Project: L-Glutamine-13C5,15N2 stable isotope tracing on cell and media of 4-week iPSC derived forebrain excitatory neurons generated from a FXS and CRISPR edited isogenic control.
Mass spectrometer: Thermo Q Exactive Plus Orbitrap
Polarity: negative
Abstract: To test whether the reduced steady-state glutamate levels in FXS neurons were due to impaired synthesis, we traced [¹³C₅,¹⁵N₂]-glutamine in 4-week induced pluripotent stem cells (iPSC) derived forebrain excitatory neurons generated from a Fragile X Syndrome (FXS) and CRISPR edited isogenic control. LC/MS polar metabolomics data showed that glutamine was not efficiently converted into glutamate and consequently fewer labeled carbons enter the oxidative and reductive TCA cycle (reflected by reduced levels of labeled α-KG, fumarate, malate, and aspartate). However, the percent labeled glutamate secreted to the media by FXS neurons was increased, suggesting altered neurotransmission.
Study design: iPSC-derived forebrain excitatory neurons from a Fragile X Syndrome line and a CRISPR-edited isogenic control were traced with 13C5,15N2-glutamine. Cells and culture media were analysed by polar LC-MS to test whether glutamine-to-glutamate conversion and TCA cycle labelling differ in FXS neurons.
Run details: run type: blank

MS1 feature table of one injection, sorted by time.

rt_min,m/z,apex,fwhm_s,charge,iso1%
12.81,137.046,8.8e4,10,-,-
12.81,215.093,8.7e4,7,-,-
12.81,213.078,8.5e4,19,-,-
12.81,272.883,8.3e4,33,-,-
12.81,176.057,8.2e4,12,-,-
12.81,190.061,7.8e4,17,-,-
12.81,170.046,7.0e4,17,-,-
12.81,207.088,6.9e4,16,-,-
12.81,118.003,6.7e4,12,-,-
12.83,114.933,6.1e4,17,-,-
12.83,139.974,5.9e4,45,-,-
12.86,173.957,2.3e5,272,-,-
12.86,104.024,6.6e4,10,-,-
12.88,76.003,6.4e4,7,-,-
12.90,195.905,1.1e5,35,-,-
12.93,341.192,2.0e5,14,-,-
12.98,404.105,5.8e4,36,-,-
13.00,135.030,1.3e5,12,-,-
13.00,118.050,1.2e5,159,-,-
13.00,316.115,8.4e4,25,-,-
13.00,173.095,7.0e4,9,-,-
13.00,192.077,6.4e4,25,-,-
13.00,84.027,5.9e4,12,-,-
13.00,96.984,5.9e4,75,-,-
13.02,174.101,1.8e5,23,-,-
13.05,178.059,3.8e5,29,-,-
13.05,521.328,1.9e5,13,1,24
13.05,391.168,8.0e4,20,-,-
13.05,151.039,7.3e4,180,-,-
13.05,219.088,7.2e4,25,-,-
13.05,341.109,5.8e4,27,1,11
13.07,307.151,5.8e5,22,1,14
13.07,347.216,2.1e5,16,1,18
13.07,258.082,1.5e5,23,1,4
13.07,164.115,9.0e4,274,-,-
13.07,176.082,8.7e4,26,-,-
13.07,218.068,8.0e4,22,-,-
13.07,385.173,7.2e4,16,-,-
13.07,182.056,6.6e4,20,-,-
13.07,153.066,6.3e4,20,-,-
13.07,149.082,6.2e4,10,-,-
13.07,293.063,5.9e4,29,-,-
13.10,156.077,2.4e5,23,-,-
13.10,213.084,1.7e5,30,-,-
13.10,182.046,8.4e4,35,-,-
13.10,215.093,8.3e4,22,-,-
13.10,141.030,8.2e4,12,-,-
13.10,115.029,8.1e4,25,-,-
13.10,79.029,7.1e4,13,-,-
13.10,146.046,6.9e4,12,-,-
13.10,220.084,6.8e4,13,-,-
13.10,126.019,6.7e4,23,-,-
13.10,122.071,6.6e4,14,-,-
13.10,168.041,6.6e4,19,-,-
13.10,149.071,6.4e4,17,-,-
13.10,155.065,6.0e4,19,-,-
13.10,201.089,5.8e4,16,-,-
13.10,172.070,5.8e4,19,-,-
13.10,391.180,2.1e5,23,-,-
13.10,565.294,1.3e5,14,-,-
13.12,117.020,1.9e5,12,-,-
13.12,228.089,1.7e5,27,1,4
13.12,179.124,1.7e5,22,-,-
13.12,160.062,1.6e5,26,-,-
13.12,135.067,1.3e5,26,-,-
13.12,255.100,1.2e5,19,-,-
13.12,147.030,1.2e5,26,-,-
13.12,135.030,1.1e5,10,-,-
13.12,104.024,9.7e4,26,-,-
13.12,229.084,9.7e4,13,-,-
13.12,199.073,9.1e4,27,-,-
13.12,126.030,8.8e4,22,-,-
13.12,84.019,8.1e4,6,-,-
13.12,207.088,7.4e4,20,-,-
13.12,94.040,7.4e4,10,-,-
13.12,118.003,7.1e4,41,-,-
13.12,218.104,7.0e4,22,-,-
13.12,137.071,6.9e4,41,-,-
13.12,189.041,6.6e4,41,-,-
13.12,212.057,6.3e4,41,-,-
13.12,144.019,6.3e4,25,-,-
13.12,121.059,6.3e4,12,-,-
13.12,268.095,6.1e4,7,-,-
13.12,92.032,6.1e4,23,-,-
13.12,197.082,6.0e4,22,-,-
13.12,384.193,6.0e4,20,-,-
13.13,235.079,3.2e5,35,-,-
13.13,230.104,1.1e5,12,-,-
13.13,226.073,1.1e5,21,-,-
13.13,232.084,9.2e4,21,-,-
13.13,515.221,7.8e4,19,1,24
13.13,223.073,6.5e4,23,-,-
13.14,154.086,1.4e5,291,-,-
13.14,243.100,1.0e5,26,-,-
13.14,229.062,9.3e4,22,-,-
13.14,413.162,8.4e4,23,-,-
13.14,188.093,8.3e4,41,-,-
13.14,173.096,7.8e4,13,-,-
13.14,369.186,7.5e4,19,-,-
13.14,76.003,6.8e4,6,-,-
